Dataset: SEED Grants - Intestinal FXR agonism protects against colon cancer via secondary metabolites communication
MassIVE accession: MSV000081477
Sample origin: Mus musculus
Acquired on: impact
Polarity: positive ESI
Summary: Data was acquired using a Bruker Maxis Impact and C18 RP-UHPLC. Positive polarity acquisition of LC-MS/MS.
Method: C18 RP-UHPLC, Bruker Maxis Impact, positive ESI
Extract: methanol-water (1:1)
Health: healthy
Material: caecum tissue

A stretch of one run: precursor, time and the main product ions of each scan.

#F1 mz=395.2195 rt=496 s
strong (>30%): 173.0101 174.9919 177.0003 189.0063 191.0015
medium (5-30%): 116.9777 130.9989 145.0167 167.0362 170.9931 181.0530 203.0186 209.0827 331.1785

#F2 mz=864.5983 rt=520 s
strong (>30%): 286.0651 292.2996 534.3195
medium (5-30%): 293.3054 310.3089 313.2746 356.2925 390.2774 467.7589 516.3096 535.3208 536.3285 846.5996 864.6004

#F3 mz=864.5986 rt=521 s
strong (>30%): 286.0653 292.2980 534.3202
medium (5-30%): 147.0807 243.0230 282.2885 293.3051 310.3104 313.2776 390.2835 516.3052 535.3154 536.3347 864.5878

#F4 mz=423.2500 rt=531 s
strong (>30%): 145.0146 170.9948 173.0096 174.9893 177.0029 178.9990 189.0054
medium (5-30%): 142.9995 158.9952 167.0325 176.9819 181.0516 203.0187 395.2286

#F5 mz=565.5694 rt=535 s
strong (>30%): 282.2766 310.3135
medium (5-30%): 143.0928 208.1029 248.0743 272.9926 281.2967 283.2880 299.3055 300.3081 309.3231 311.3128 327.3348 443.2605

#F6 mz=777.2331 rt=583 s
strong (>30%): 223.0639 299.0623 355.0705 356.0735 359.0242 371.0954 429.0855
medium (5-30%): 167.0542 281.0512 297.0840 357.0682 360.0335 361.0245 373.0956

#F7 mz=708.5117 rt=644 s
strong (>30%): 495.2656 496.2699 551.3283 552.3327 607.3894 608.3883 663.4548 664.4510
medium (5-30%): 383.1500 439.2074 609.4148 706.1506 706.4884 706.8150

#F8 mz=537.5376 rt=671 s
strong (>30%): 282.2802
medium (5-30%): 281.2931 283.2798 299.3026
weak (<5%): 175.0315 176.0623

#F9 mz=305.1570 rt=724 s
strong (>30%): 305.1554
medium (5-30%): 124.0869 134.0782 138.9035 159.9799 170.0278 186.1114 204.1058 213.2355 245.1033 247.0836 290.1274 303.1623

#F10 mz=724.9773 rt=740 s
strong (>30%): 701.9599 703.9592
medium (5-30%): 582.0160 681.9534 683.9492 685.9583 702.9627 711.9578 712.9534 713.9536
weak (<5%): 560.9989 602.0201 637.9493 704.9659

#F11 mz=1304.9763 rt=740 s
strong (>30%): 701.9606 703.9594
medium (5-30%): 683.9517 685.9528 702.9648 704.9573 711.9577 1304.9740
weak (<5%): 681.9714 686.9523 713.9534

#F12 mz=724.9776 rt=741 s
strong (>30%): 701.9624 703.9617
medium (5-30%): 582.0187 602.0256 663.9534 681.9569 683.9531 685.9431 702.9638 711.9585
weak (<5%): 661.9438 684.9551 704.9625 713.9565

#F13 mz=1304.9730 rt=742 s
strong (>30%): 701.9604
medium (5-30%): 683.9488 685.9492 702.9628 703.9605 711.9547 713.9623 1304.9753
weak (<5%): 622.0312 681.9561 704.9624 712.9583

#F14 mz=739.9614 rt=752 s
strong (>30%): 602.0225 677.9603 695.9691 721.9540 739.9632
medium (5-30%): 502.0045 520.0088 540.0074 603.0300 622.0233 678.9744 693.9833 696.9855 722.9550
